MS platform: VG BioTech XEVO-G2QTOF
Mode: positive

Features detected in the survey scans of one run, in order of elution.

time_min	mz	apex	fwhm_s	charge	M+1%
12.82	125.964	2.3e2	9	-	-
12.83	137.964	3.7e2	4	-	-
12.83	170.965	1.9e2	2	-	-
12.84	154.964	3.9e2	4	-	-
12.84	739.206	2.1e2	5	-	-
12.84	113.964	1.4e2	3	-	-
12.85	169.086	4.1e2	4	-	-
12.87	169.975	3.7e2	8	-	-
12.87	149.983	2.6e2	5	-	-
12.87	153.994	2.2e2	3	-	-
12.87	130.008	7.2e2	11	-	-
12.87	167.998	5.9e2	8	-	-
12.87	102.011	2.4e2	7	-	-
12.87	127.973	2.3e2	3	-	-
12.87	242.983	2.0e2	6	-	-
12.87	179.993	1.7e2	8	-	-
12.87	151.983	1.6e2	10	-	-
12.87	130.051	1.5e2	3	-	-
12.87	201.972	1.4e2	5	-	-
12.88	149.990	2.1e2	6	-	-
12.88	158.983	1.8e2	4	-	-
12.91	165.983	6.3e2	10	-	-
12.91	153.009	1.7e2	2	-	-
12.91	130.968	3.4e2	7	-	-
12.92	256.917	5.7e2	4	-	-
12.92	284.913	4.1e2	6	-	-
12.92	149.987	3.7e2	5	-	-
12.92	258.889	3.5e2	1	-	-
12.92	229.932	3.1e2	3	-	-
12.92	160.984	3.0e2	4	-	-
12.92	243.884	2.3e2	5	-	-
12.92	258.912	4.0e2	1	-	-
12.92	140.953	2.2e2	1	-	-
12.92	253.918	2.0e2	3	-	-
12.92	353.837	3.0e2	1	-	-
12.92	341.813	2.2e2	2	-	-
12.92	110.525	1.6e2	2	-	-
12.92	313.815	1.4e2	2	-	-
12.92	354.828	1.3e2	2	-	-
12.93	254.917	7.3e2	3	-	-
12.93	242.883	2.9e2	4	-	-
12.93	242.979	2.4e2	1	-	-
12.93	283.916	2.1e2	3	-	-
12.93	257.920	1.5e2	2	-	-
12.93	214.894	1.3e2	5	-	-
12.94	140.951	2.1e2	5	-	-
12.94	159.983	1.6e2	4	-	-
12.94	143.039	3.6e2	15	-	-
12.94	102.013	3.2e2	14	-	-
12.94	156.990	2.4e2	8	-	-
12.94	146.976	1.7e2	13	-	-
12.94	171.151	1.4e2	3	-	-
12.95	186.979	2.6e2	4	-	-
12.95	199.029	1.6e2	5	-	-
12.95	144.982	4.3e2	7	-	-
12.95	213.888	2.4e2	2	-	-
12.95	255.917	1.6e2	2	-	-
12.96	152.995	1.7e2	11	-	-
12.96	149.929	1.5e2	3	-	-
12.96	156.993	1.4e2	11	-	-
12.97	110.521	4.9e2	8	-	-
12.97	184.980	3.7e2	2	-	-
12.97	147.930	2.1e2	5	-	-
12.97	112.517	2.1e2	3	-	-
12.97	146.982	1.7e2	4	-	-
12.97	127.966	1.4e2	9	-	-
12.98	242.981	2.9e2	8	-	-
12.98	283.913	1.9e2	6	-	-
12.98	167.982	1.4e2	6	-	-
12.99	258.887	2.3e2	8	-	-
12.99	140.994	2.0e2	15	-	-
12.99	183.992	1.7e2	7	-	-
12.99	153.009	1.7e2	10	-	-
12.99	172.991	1.3e2	4	-	-
13.00	98.512	3.6e2	6	-	-
13.00	188.960	1.7e2	3	-	-
13.01	181.979	2.1e2	5	-	-
13.01	138.479	1.4e2	5	-	-
13.02	111.982	2.8e2	13	-	-
13.02	172.956	2.3e2	13	-	-
13.05	193.929	2.4e2	19	-	-
13.05	180.990	2.3e2	11	-	-
13.05	111.984	2.2e2	9	-	-
13.05	200.994	1.5e2	8	-	-
13.07	159.965	4.3e2	6	-	-
13.07	149.991	1.7e2	5	-	-
13.07	180.993	1.5e2	6	-	-
13.08	195.991	3.8e2	9	-	-
13.08	97.968	3.0e2	7	-	-
13.09	137.986	1.9e2	17	-	-
13.09	275.886	1.4e2	8	-	-
13.09	178.995	1.3e2	7	-	-
13.10	199.986	6.4e2	11	-	-
13.10	202.952	5.4e2	16	-	-
13.10	176.973	1.3e2	4	-	-
13.11	169.965	4.1e2	13	2	31
13.11	156.962	3.3e2	16	-	-
13.11	115.963	2.5e2	11	-	-
13.11	109.021	1.5e2	12	-	-
13.11	138.481	1.4e2	6	-	-
13.11	276.899	1.3e2	6	-	-
13.12	154.966	5.3e2	8	-	-
13.12	90.507	2.1e2	4	-	-
13.12	183.982	1.4e2	9	-	-
13.13	96.957	1.3e2	9	-	-
13.14	112.954	2.6e2	13	-	-
13.15	156.965	3.2e2	15	-	-
13.15	159.961	2.7e2	5	-	-
13.15	143.040	2.1e2	8	-	-
13.19	186.982	2.9e2	12	-	-
13.19	258.885	2.6e2	9	-	-
13.19	111.985	1.7e2	12	-	-
13.19	236.945	1.4e2	9	-	-
13.19	165.984	1.3e2	5	-	-
13.19	126.969	2.3e2	6	-	-
13.19	97.972	2.1e2	2	-	-
13.19	236.938	1.7e2	5	-	-
13.20	182.961	3.9e2	3	-	-
13.20	183.987	2.4e2	13	-	-
13.21	184.987	5.1e2	11	-	-
13.22	131.965	1.4e2	2	-	-
13.23	114.971	2.2e2	3	-	-
13.23	102.014	1.6e2	3	-	-
13.23	137.962	1.4e2	21	-	-
13.24	199.988	5.1e2	19	-	-
13.24	181.978	1.4e2	2	-	-
13.24	117.932	1.3e2	12	-	-
13.25	183.990	1.8e2	6	-	-
13.26	139.962	4.1e2	10	-	-
13.26	98.512	2.1e2	6	-	-
13.26	128.969	2.0e2	3	-	-
13.26	90.506	1.5e2	7	-	-
13.27	125.964	1.7e2	6	-	-
13.28	140.993	2.0e2	3	-	-
13.28	276.892	1.3e2	3	-	-
13.29	89.505	4.7e2	4	-	-
13.29	172.996	1.3e2	12	-	-
13.30	172.976	1.6e2	11	-	-
13.33	183.985	1.4e2	5	-	-
13.34	112.953	2.1e2	5	-	-
13.34	128.972	2.0e2	6	-	-
13.34	96.960	4.0e2	13	-	-
13.35	159.958	2.1e2	5	-	-
13.35	107.951	1.6e2	6	-	-
13.36	184.984	5.4e2	10	-	-
13.36	112.015	1.4e2	10	-	-
13.37	118.942	2.8e2	3	-	-
13.37	303.886	2.0e2	2	-	-
13.38	275.882	1.4e2	5	-	-
13.39	97.968	4.2e2	25	-	-
13.39	139.959	2.4e2	9	-	-
13.39	128.974	1.4e2	5	-	-
13.40	163.938	3.3e2	7	-	-
13.40	186.980	2.0e2	11	-	-
13.41	131.931	1.6e2	4	-	-
13.42	156.960	1.6e2	3	-	-
13.43	97.970	6.2e2	6	-	-
13.43	202.945	1.6e2	7	-	-
13.46	142.965	2.8e2	4	-	-
13.46	276.896	1.4e2	10	-	-
13.47	161.966	2.0e2	5	-	-
13.47	140.996	1.6e2	5	-	-
13.47	154.985	1.6e2	6	-	-
13.47	89.940	1.4e2	8	-	-
13.47	143.958	5.2e2	17	-	-
13.47	145.930	3.3e2	20	-	-
13.47	275.888	1.5e2	7	-	-
13.48	180.987	1.4e2	2	-	-
13.49	182.960	2.7e2	4	-	-
13.49	169.972	2.0e2	2	-	-
13.49	193.927	1.8e2	4	-	-
13.49	186.982	1.7e2	5	-	-
13.50	128.971	1.6e2	5	-	-
13.51	241.886	1.6e2	3	-	-
13.51	263.862	1.3e2	5	-	-
13.51	184.985	4.4e2	9	-	-
13.51	145.954	1.8e2	4	-	-
13.51	100.930	1.4e2	4	-	-
13.53	172.974	1.3e2	3	-	-
13.53	142.962	4.0e2	3	-	-
13.53	107.949	2.6e2	4	-	-
13.53	102.015	1.4e2	1	-	-
13.54	164.943	1.5e2	3	-	-
13.55	145.925	1.4e2	2	-	-
13.55	137.961	1.4e2	2	-	-
13.55	169.977	1.9e2	6	-	-
13.57	186.978	2.1e2	4	-	-
13.57	172.957	1.5e2	3	-	-
13.57	171.990	1.8e2	4	-	-
13.57	131.969	1.6e2	4	-	-
13.60	139.963	6.1e2	4	-	-
13.60	143.961	4.3e2	4	-	-
13.60	202.949	1.4e2	4	-	-
13.61	140.994	1.9e2	5	-	-
13.61	161.968	1.5e2	5	-	-
13.61	140.999	1.3e2	3	-	-
13.62	136.953	2.5e2	4	-	-
13.62	193.929	1.7e2	2	-	-
13.62	164.949	1.6e2	2	-	-
13.63	159.968	7.1e2	16	1	14
